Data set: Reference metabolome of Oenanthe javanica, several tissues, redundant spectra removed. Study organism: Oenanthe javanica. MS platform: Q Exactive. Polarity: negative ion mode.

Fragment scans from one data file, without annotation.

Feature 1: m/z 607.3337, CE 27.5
59.0125 : 63, 69.0332 : 25, 71.0125 : 24, 85.0282 : 11, 89.0233 : 10, 96.9590 : 11, 101.0232 : 13, 113.0233 : 15, 185.0081 : 16, 285.0401 : 12, 297.0405 : 23, 298.0479 : 25, 337.0357 : 16, 411.0714 : 37, 503.3227 : 100, 504.3261 : 16, 521.3325 : 19, 575.1379 : 16

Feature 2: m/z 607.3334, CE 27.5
59.0125 : 74, 69.0333 : 29, 71.0126 : 31, 85.0282 : 15, 96.9589 : 12, 99.0076 : 11, 101.0233 : 14, 113.0234 : 17, 185.0084 : 21, 285.0408 : 12, 297.0405 : 18, 298.0479 : 22, 337.0352 : 11, 411.0719 : 35, 503.3226 : 100, 504.3252 : 19, 521.3325 : 19, 575.1407 : 14

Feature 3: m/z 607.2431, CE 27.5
61.9870 : 19, 69.0332 : 38, 71.0125 : 11, 79.9561 : 20, 80.9639 : 77, 87.0075 : 8, 93.0333 : 16, 94.9796 : 16, 96.9590 : 12, 97.0283 : 9, 99.0076 : 9, 119.0491 : 22, 163.0391 : 43, 164.9851 : 12, 173.0446 : 14, 185.0084 : 26, 225.0068 : 15, 607.2427 : 100

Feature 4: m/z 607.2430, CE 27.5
61.9870 : 4, 69.0332 : 3, 71.0126 : 9, 78.9846 : 6, 79.9561 : 17, 80.9639 : 69, 85.0281 : 3, 87.0076 : 3, 94.9796 : 15, 96.9591 : 5, 106.9794 : 3, 122.9748 : 3, 134.9748 : 5, 148.9903 : 5, 152.9852 : 5, 164.9854 : 13, 225.0068 : 13, 607.2429 : 100

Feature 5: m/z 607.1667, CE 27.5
59.0125 : 37, 71.0125 : 26, 83.0490 : 7, 85.0282 : 7, 87.0075 : 7, 89.0231 : 21, 96.9588 : 8, 101.0232 : 19, 113.0232 : 8, 125.0234 : 7, 209.1177 : 100, 235.0818 : 7, 308.0323 : 15, 323.0560 : 26, 397.1347 : 33, 415.1455 : 23, 443.0978 : 20, 607.1664 : 37

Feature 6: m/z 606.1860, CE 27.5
59.0125 : 4, 79.9561 : 11, 80.9639 : 5, 96.9589 : 100, 164.9854 : 7, 209.1177 : 7, 241.0022 : 5, 465.1434 : 74, 466.1466 : 7, 533.1333 : 21, 546.1640 : 4, 606.1865 : 37

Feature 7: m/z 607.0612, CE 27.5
79.9560 : 60, 96.9588 : 100, 151.0029 : 38, 175.0028 : 13, 178.9974 : 14, 209.1172 : 14, 243.0291 : 15, 259.0232 : 15, 271.0250 : 24, 286.0117 : 11, 287.0187 : 12, 303.0504 : 31, 315.0141 : 12, 315.0506 : 25, 347.0385 : 11, 477.0662 : 23, 478.0730 : 13, 557.0572 : 20

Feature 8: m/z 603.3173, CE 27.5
161.0234 : 16, 179.0342 : 71, 194.0578 : 50, 209.0814 : 100, 210.0847 : 7

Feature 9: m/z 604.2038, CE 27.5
61.9870 : 100, 96.9588 : 4

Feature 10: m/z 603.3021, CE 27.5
59.0123 : 4, 60.9916 : 8, 69.0332 : 10, 78.9577 : 5, 87.0074 : 5, 88.0029 : 14, 88.9868 : 53, 89.0232 : 100, 133.0289 : 7, 135.0442 : 11, 161.0235 : 12, 179.0340 : 9

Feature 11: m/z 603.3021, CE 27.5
59.0125 : 50, 61.9870 : 20, 71.0126 : 16, 79.9562 : 18, 89.0232 : 10, 96.9590 : 92, 101.0232 : 13, 163.1121 : 15, 191.0551 : 19, 209.1179 : 27, 245.1904 : 17, 253.0920 : 57, 289.1807 : 98, 290.1840 : 13, 307.1913 : 100, 308.1960 : 10, 517.2070 : 17, 521.2070 : 24

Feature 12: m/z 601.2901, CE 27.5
79.9561 : 4, 96.9589 : 100, 241.0022 : 7, 571.2798 : 5, 601.2895 : 92

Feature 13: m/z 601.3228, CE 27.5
59.0125 : 60, 71.0125 : 56, 83.0126 : 5, 85.0282 : 9, 87.0075 : 15, 89.0231 : 50, 101.0232 : 27, 113.0233 : 27, 119.0339 : 20, 143.0340 : 8, 161.0445 : 9, 179.0552 : 19, 277.2171 : 100, 278.2203 : 11, 291.2331 : 7, 323.0981 : 13, 341.1087 : 41

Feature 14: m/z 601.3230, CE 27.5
59.0125 : 47, 71.0125 : 59, 73.0281 : 9, 83.0125 : 13, 85.0281 : 15, 87.0075 : 58, 89.0231 : 44, 101.0232 : 29, 113.0233 : 38, 119.0339 : 14, 161.0446 : 14, 179.0553 : 20, 277.2172 : 100, 278.2204 : 10, 291.2328 : 26, 319.2279 : 9, 323.0981 : 17, 341.1086 : 54

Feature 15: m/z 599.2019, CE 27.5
59.0125 : 13, 61.9870 : 8, 79.9561 : 16, 95.9511 : 8, 96.9589 : 100, 103.0025 : 9, 191.0553 : 5, 241.0023 : 10, 256.9970 : 15, 513.2012 : 70, 514.2035 : 10, 555.2112 : 38, 556.2155 : 6, 599.2010 : 40

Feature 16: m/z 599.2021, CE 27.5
59.0126 : 13, 79.9559 : 4, 96.9589 : 100, 103.0025 : 8, 177.0392 : 5, 191.0554 : 6, 238.9867 : 5, 256.9971 : 30, 299.0074 : 6, 513.2010 : 56, 514.2031 : 9, 555.2119 : 26, 556.2159 : 4, 599.2023 : 48

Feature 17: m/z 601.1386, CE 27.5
78.9577 : 54, 96.9684 : 100

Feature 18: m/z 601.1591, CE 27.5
79.9561 : 26, 95.9512 : 8, 96.9589 : 98, 110.9746 : 5, 241.0022 : 5, 256.9970 : 4, 601.1594 : 100

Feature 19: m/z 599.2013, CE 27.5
59.0125 : 11, 79.9561 : 8, 96.9589 : 100, 103.0025 : 8, 164.9857 : 6, 241.0023 : 7, 441.1430 : 11, 513.2007 : 73, 514.2040 : 10, 555.2117 : 37, 556.2157 : 5, 599.2012 : 41

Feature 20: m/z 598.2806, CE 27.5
58.0285 : 8, 74.0235 : 19, 86.0235 : 8, 96.9589 : 14, 99.0552 : 15, 128.0343 : 47, 143.0453 : 62, 146.0451 : 7, 160.0065 : 19, 177.0330 : 7, 179.0455 : 13, 210.0877 : 13, 254.0782 : 19, 272.0887 : 33, 288.0660 : 11, 306.0765 : 100, 307.0794 : 6, 598.2817 : 8

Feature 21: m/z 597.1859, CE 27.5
59.0125 : 14, 79.9561 : 7, 96.9589 : 100, 103.0025 : 10, 164.9857 : 4, 241.0020 : 4, 435.1306 : 5, 511.1852 : 88, 512.1887 : 10, 553.1959 : 38, 554.1996 : 5, 597.1857 : 50

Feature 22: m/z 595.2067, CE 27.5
59.0125 : 22, 61.9870 : 8, 71.0126 : 9, 79.9561 : 9, 80.9638 : 8, 85.0282 : 6, 93.0333 : 13, 96.9589 : 100, 101.0232 : 6, 103.0026 : 10, 164.9856 : 9, 173.0446 : 9, 191.0552 : 13, 429.2480 : 13, 509.2054 : 21, 551.2166 : 70, 552.2205 : 12, 595.2040 : 21

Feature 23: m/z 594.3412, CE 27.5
59.0125 : 30, 61.9870 : 45, 78.9577 : 29, 93.0333 : 6, 96.9591 : 5, 152.9948 : 7, 168.0421 : 6, 191.0552 : 4, 195.1385 : 19, 224.0691 : 10, 277.2171 : 22, 295.2277 : 84, 296.2313 : 8, 520.3042 : 100, 521.3075 : 15

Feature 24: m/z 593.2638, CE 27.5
61.9870 : 8, 71.0125 : 6, 78.9845 : 4, 79.9561 : 35, 80.9639 : 56, 87.0077 : 3, 94.9796 : 11, 96.9591 : 4, 122.9752 : 3, 125.0232 : 3, 134.9749 : 3, 148.9904 : 6, 152.9852 : 5, 164.9855 : 10, 225.0070 : 13, 299.0451 : 3, 371.0648 : 4, 593.2634 : 100

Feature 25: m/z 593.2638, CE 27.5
71.0125 : 6, 78.9846 : 5, 79.9561 : 34, 80.9639 : 54, 94.9796 : 13, 106.9798 : 3, 122.9747 : 3, 134.9746 : 4, 148.9904 : 5, 152.9854 : 4, 164.9855 : 10, 206.9963 : 3, 225.0069 : 15, 295.2281 : 5, 371.0648 : 3, 455.1607 : 3, 520.3030 : 3, 593.2635 : 100

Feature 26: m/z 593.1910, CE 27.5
59.0125 : 21, 69.0332 : 7, 71.0126 : 8, 79.9561 : 20, 80.9639 : 5, 93.0336 : 5, 95.9510 : 9, 96.9589 : 100, 101.0234 : 6, 103.0025 : 11, 164.9856 : 6, 173.0449 : 5, 191.0550 : 6, 469.2424 : 5, 507.1902 : 20, 549.2009 : 71, 550.2050 : 12, 593.1927 : 20

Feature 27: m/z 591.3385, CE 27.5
59.0125 : 100, 69.0333 : 14, 71.0125 : 20, 73.0282 : 5, 85.0283 : 13, 96.9588 : 11, 97.0282 : 7, 99.0076 : 6, 101.0232 : 10, 113.0232 : 9, 161.0446 : 8, 185.0088 : 7, 191.0549 : 9, 487.3272 : 43, 488.3304 : 7, 505.3378 : 19

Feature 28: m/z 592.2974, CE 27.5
61.9870 : 100, 80.9639 : 8

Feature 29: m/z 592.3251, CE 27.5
59.0125 : 25, 61.9870 : 13, 69.0331 : 7, 78.9578 : 13, 80.9638 : 11, 96.9588 : 6, 113.0960 : 16, 191.0548 : 5, 242.0786 : 4, 293.2122 : 100, 294.2146 : 13, 307.2285 : 17, 518.2883 : 40, 519.2907 : 6, 532.3008 : 9

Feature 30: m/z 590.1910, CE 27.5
59.0125 : 5, 69.0333 : 4, 79.9561 : 17, 80.9638 : 5, 95.9511 : 4, 96.9589 : 100, 164.9853 : 7, 241.0021 : 7, 449.1485 : 90, 450.1516 : 11, 517.1388 : 24, 518.1417 : 4, 530.1717 : 5, 590.1920 : 35

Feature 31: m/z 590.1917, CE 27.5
59.0125 : 7, 69.0333 : 12, 79.9561 : 10, 80.9640 : 5, 96.9589 : 100, 97.0284 : 5, 164.9855 : 6, 171.1020 : 6, 185.0084 : 8, 191.0555 : 4, 241.0018 : 7, 426.0917 : 5, 431.1396 : 4, 449.1486 : 94, 450.1521 : 11, 517.1386 : 27, 535.1469 : 4, 590.1918 : 45

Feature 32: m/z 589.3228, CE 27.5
75.0074 : 100

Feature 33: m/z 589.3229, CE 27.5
59.0125 : 96, 69.0333 : 100, 71.0126 : 47, 73.0283 : 30, 87.0074 : 23, 96.9589 : 31, 97.0282 : 59, 99.0075 : 20, 101.0232 : 27, 113.0232 : 24, 125.0599 : 20, 141.0183 : 67, 143.0704 : 62, 171.1018 : 96, 181.0863 : 42, 185.0085 : 53, 203.0190 : 45, 209.1177 : 82

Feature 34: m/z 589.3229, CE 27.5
59.0125 : 51, 69.0332 : 100, 71.0125 : 13, 85.0283 : 9, 87.0076 : 8, 95.0127 : 7, 96.9589 : 25, 97.0283 : 35, 99.0076 : 27, 113.0232 : 8, 135.0441 : 10, 141.0184 : 26, 171.1016 : 12, 185.0084 : 62, 191.0555 : 9, 203.0192 : 18, 485.3128 : 13, 503.3192 : 8

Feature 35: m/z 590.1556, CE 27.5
59.0125 : 8, 79.9560 : 9, 96.9589 : 100, 103.0024 : 6, 241.0022 : 5, 504.1543 : 44, 505.1559 : 6, 546.1646 : 29, 547.1663 : 5, 590.1551 : 21

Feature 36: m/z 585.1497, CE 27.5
59.0125 : 19, 61.9870 : 21, 71.0125 : 5, 79.9561 : 16, 95.9511 : 5, 96.9589 : 100, 98.9547 : 10, 103.0025 : 10, 191.0555 : 12, 241.0019 : 6, 421.1167 : 8, 439.1272 : 18, 451.1310 : 7, 481.1384 : 11, 499.2135 : 11, 525.1301 : 12, 541.1557 : 5, 585.1490 : 12

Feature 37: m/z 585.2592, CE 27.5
59.0125 : 11, 69.0333 : 4, 79.9561 : 7, 96.9589 : 100, 103.0025 : 8, 241.0022 : 6, 499.2585 : 73, 500.2609 : 9, 541.2690 : 33, 542.2711 : 5, 585.2590 : 33

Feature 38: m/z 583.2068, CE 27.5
59.0125 : 13, 61.9870 : 4, 79.9560 : 6, 96.9589 : 100, 103.0025 : 9, 177.0396 : 5, 238.9863 : 6, 256.9970 : 38, 299.0078 : 6, 497.2061 : 69, 498.2092 : 9, 539.2169 : 32, 540.2200 : 4, 583.2061 : 41

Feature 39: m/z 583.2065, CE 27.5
59.0125 : 11, 79.9561 : 7, 96.9589 : 100, 103.0025 : 8, 164.9855 : 4, 241.0021 : 6, 497.2061 : 69, 498.2100 : 9, 539.2165 : 36, 540.2200 : 5, 583.2063 : 42

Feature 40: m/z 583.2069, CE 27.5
59.0125 : 12, 79.9561 : 8, 96.9589 : 100, 103.0026 : 7, 164.9852 : 4, 241.0020 : 6, 497.2061 : 62, 498.2094 : 7, 539.2167 : 31, 583.2057 : 33

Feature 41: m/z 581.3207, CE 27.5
61.9870 : 100

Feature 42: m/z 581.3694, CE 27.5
59.0125 : 100

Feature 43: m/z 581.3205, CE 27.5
61.9870 : 100

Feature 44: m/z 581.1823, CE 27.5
78.9577 : 100, 96.9682 : 6, 99.9246 : 12, 115.9196 : 33, 116.9273 : 29, 152.9949 : 27, 171.0055 : 12, 172.9537 : 6, 179.8913 : 37, 180.8994 : 29, 196.8941 : 54, 235.9181 : 9, 236.9257 : 25, 281.2486 : 7, 310.9632 : 6, 490.1431 : 5, 545.1597 : 5, 581.1818 : 52

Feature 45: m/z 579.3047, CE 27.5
61.9870 : 100

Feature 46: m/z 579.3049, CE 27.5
61.9870 : 100

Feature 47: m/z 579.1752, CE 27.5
59.0125 : 12, 79.9561 : 9, 96.9589 : 100, 103.0025 : 8, 164.9854 : 5, 191.0553 : 11, 241.0019 : 4, 493.1748 : 76, 494.1781 : 9, 535.1852 : 39, 536.1896 : 5, 579.1747 : 37

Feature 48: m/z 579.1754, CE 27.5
59.0125 : 14, 79.9561 : 7, 93.0333 : 6, 96.9589 : 100, 103.0025 : 9, 191.0554 : 16, 241.0020 : 5, 493.1749 : 77, 494.1779 : 10, 535.1853 : 39, 536.1902 : 6, 579.1748 : 43

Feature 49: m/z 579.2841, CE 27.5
61.9870 : 3, 71.0125 : 8, 78.9845 : 6, 79.9560 : 11, 80.9639 : 71, 85.0281 : 4, 94.9796 : 16, 96.9589 : 7, 101.0231 : 3, 106.9796 : 4, 122.9747 : 3, 134.9746 : 6, 148.9903 : 6, 152.9853 : 6, 164.9854 : 13, 225.0070 : 16, 299.0440 : 3, 579.2841 : 100

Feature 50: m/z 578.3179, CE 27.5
61.9870 : 100, 80.9639 : 22, 94.9796 : 5, 225.0070 : 6

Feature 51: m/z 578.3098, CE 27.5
78.9577 : 100, 96.9684 : 9, 152.9949 : 15, 171.0055 : 19, 578.3098 : 53

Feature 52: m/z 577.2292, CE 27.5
67.0177 : 8, 85.0282 : 7, 87.0075 : 12, 93.0334 : 50, 111.0441 : 6, 173.0449 : 24, 191.0554 : 100, 215.0706 : 4, 233.0664 : 5, 545.2031 : 7, 577.2285 : 10

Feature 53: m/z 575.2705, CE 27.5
87.0075 : 6, 88.0027 : 12, 88.9868 : 14, 89.0231 : 100

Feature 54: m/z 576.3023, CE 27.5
61.9870 : 100, 80.9639 : 13

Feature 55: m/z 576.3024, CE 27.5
61.9870 : 100

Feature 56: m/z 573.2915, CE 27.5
58.0046 : 4, 59.0125 : 68, 71.0126 : 56, 83.0127 : 6, 85.0283 : 8, 87.0075 : 18, 89.0232 : 62, 101.0233 : 26, 113.0233 : 27, 119.0340 : 24, 143.0339 : 9, 161.0447 : 12, 179.0554 : 21, 249.1857 : 100, 250.1887 : 9, 263.2000 : 5, 323.0982 : 13, 341.1087 : 45

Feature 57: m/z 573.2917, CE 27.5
59.0125 : 66, 71.0125 : 60, 73.0282 : 5, 83.0126 : 6, 85.0282 : 10, 87.0075 : 23, 89.0231 : 64, 101.0233 : 30, 113.0233 : 30, 119.0339 : 24, 143.0341 : 9, 161.0447 : 10, 179.0553 : 23, 249.1857 : 100, 250.1891 : 10, 263.2014 : 7, 323.0983 : 12, 341.1086 : 45

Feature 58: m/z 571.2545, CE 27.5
60.9918 : 6, 67.0176 : 14, 69.0332 : 4, 71.0125 : 5, 87.0075 : 19, 93.0333 : 100, 111.0441 : 14, 133.0285 : 16, 173.0447 : 60, 191.0555 : 5, 351.0723 : 4, 571.2546 : 49

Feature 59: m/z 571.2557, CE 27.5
59.0125 : 13, 67.0175 : 7, 85.0281 : 9, 87.0075 : 12, 93.0334 : 44, 96.9588 : 30, 105.0335 : 8, 109.0283 : 11, 133.0285 : 62, 135.0440 : 20, 173.0448 : 36, 177.0186 : 23, 191.0554 : 100, 215.0555 : 40, 351.0718 : 74, 352.0753 : 8, 485.2437 : 14, 571.2512 : 11

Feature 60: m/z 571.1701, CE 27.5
59.0125 : 14, 71.0125 : 7, 79.9561 : 9, 96.9589 : 100, 101.0232 : 5, 103.0025 : 7, 164.9855 : 11, 171.1019 : 6, 199.1331 : 5, 241.0021 : 5, 485.1644 : 14, 527.1794 : 63, 528.1832 : 9, 571.1679 : 24

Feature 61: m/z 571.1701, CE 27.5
59.0125 : 15, 71.0125 : 5, 78.9577 : 11, 79.9560 : 11, 96.9588 : 100, 103.0025 : 9, 152.9951 : 13, 164.9853 : 10, 171.1020 : 8, 199.1331 : 8, 225.1489 : 8, 241.0020 : 6, 343.2487 : 12, 405.2140 : 5, 485.1678 : 17, 527.1798 : 74, 528.1830 : 10, 571.1697 : 28

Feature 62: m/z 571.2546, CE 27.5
60.9918 : 6, 67.0176 : 15, 69.0333 : 5, 71.0125 : 4, 87.0075 : 22, 93.0333 : 100, 111.0440 : 14, 133.0285 : 16, 173.0446 : 63, 571.2543 : 52

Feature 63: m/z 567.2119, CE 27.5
59.0125 : 15, 79.9561 : 16, 95.9511 : 7, 96.9589 : 100, 103.0024 : 10, 241.0022 : 5, 256.9971 : 15, 481.2111 : 81, 482.2143 : 10, 523.2217 : 38, 524.2253 : 5, 567.2102 : 30

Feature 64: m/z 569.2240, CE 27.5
59.0125 : 25, 79.9561 : 8, 85.0282 : 7, 87.0439 : 11, 96.9589 : 54, 121.0284 : 35, 137.0963 : 8, 155.1068 : 38, 163.0755 : 9, 165.0548 : 82, 191.0553 : 7, 199.0970 : 32, 225.0764 : 45, 241.1075 : 12, 283.1187 : 18, 343.1397 : 16, 483.1436 : 7, 569.2254 : 100

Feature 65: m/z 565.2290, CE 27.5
59.0126 : 3, 71.0126 : 4, 85.0282 : 5, 93.0334 : 3, 95.0126 : 3, 96.9589 : 16, 108.0206 : 63, 109.0285 : 48, 152.0106 : 67, 153.0185 : 20, 191.0550 : 4, 267.1603 : 4, 479.1976 : 12, 521.2049 : 5, 565.2295 : 100

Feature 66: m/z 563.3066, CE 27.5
75.0074 : 100, 191.0551 : 4

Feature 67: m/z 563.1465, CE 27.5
59.0125 : 79, 60.9917 : 12, 71.0125 : 34, 72.9918 : 88, 75.0074 : 16, 87.0075 : 7, 89.0231 : 96, 115.0027 : 23, 117.0182 : 48, 133.0133 : 100, 135.0289 : 9, 145.0132 : 42, 161.0080 : 13, 221.0297 : 29, 221.0658 : 9, 281.0101 : 12, 341.1099 : 8, 503.1612 : 25

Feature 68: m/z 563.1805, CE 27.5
59.0125 : 13, 61.9870 : 7, 71.0125 : 6, 79.9561 : 5, 85.0282 : 9, 93.0333 : 14, 96.9589 : 100, 103.0025 : 10, 135.0441 : 24, 173.0451 : 5, 179.0344 : 6, 191.0554 : 56, 256.9970 : 28, 371.1494 : 16, 477.1798 : 47, 478.1829 : 7, 519.1901 : 27, 563.1781 : 22

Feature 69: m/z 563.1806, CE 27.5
59.0125 : 15, 61.9870 : 12, 71.0125 : 5, 79.9560 : 5, 85.0282 : 10, 93.0334 : 15, 96.9589 : 100, 103.0025 : 9, 135.0442 : 31, 173.0447 : 6, 179.0341 : 8, 191.0554 : 69, 256.9970 : 30, 371.1500 : 17, 477.1799 : 52, 478.1834 : 7, 519.1904 : 27, 563.1785 : 22

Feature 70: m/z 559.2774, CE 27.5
57.0332 : 5, 59.0125 : 14, 69.0333 : 19, 71.0125 : 25, 72.9918 : 6, 75.0074 : 25, 85.0282 : 32, 87.0074 : 9, 95.0125 : 4, 96.9589 : 8, 97.0283 : 5, 99.0075 : 15, 101.0233 : 6, 111.0076 : 5, 113.0233 : 29, 185.0083 : 6, 191.0553 : 5, 559.2760 : 100

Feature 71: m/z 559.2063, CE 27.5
71.0125 : 6, 78.9846 : 4, 79.9560 : 10, 80.9639 : 56, 85.0282 : 2, 94.9796 : 13, 96.9589 : 2, 101.0232 : 2, 106.9797 : 3, 122.9747 : 2, 134.9748 : 4, 148.9903 : 5, 152.9852 : 5, 164.9855 : 10, 209.1176 : 3, 225.0069 : 13, 527.1814 : 3, 559.2062 : 100

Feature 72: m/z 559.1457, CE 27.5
59.0125 : 38, 71.0125 : 17, 96.9588 : 43, 107.0127 : 18, 123.0442 : 19, 125.0235 : 16, 133.0284 : 19, 151.0028 : 67, 151.0391 : 48, 152.0106 : 15, 178.9979 : 100, 215.0710 : 21, 293.0461 : 16, 321.0402 : 18, 353.0659 : 27, 395.0769 : 30, 397.0925 : 75, 559.1444 : 86

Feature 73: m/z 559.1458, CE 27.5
63.0227 : 9, 65.0020 : 11, 83.0126 : 9, 96.9589 : 14, 107.0127 : 21, 125.0235 : 13, 151.0028 : 74, 152.0107 : 18, 169.0133 : 13, 178.9978 : 100, 215.0710 : 27, 271.0616 : 9, 300.0270 : 10, 353.0667 : 19, 379.0817 : 12, 397.0928 : 72, 398.0951 : 10, 559.1445 : 74

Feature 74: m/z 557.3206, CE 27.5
61.9870 : 100
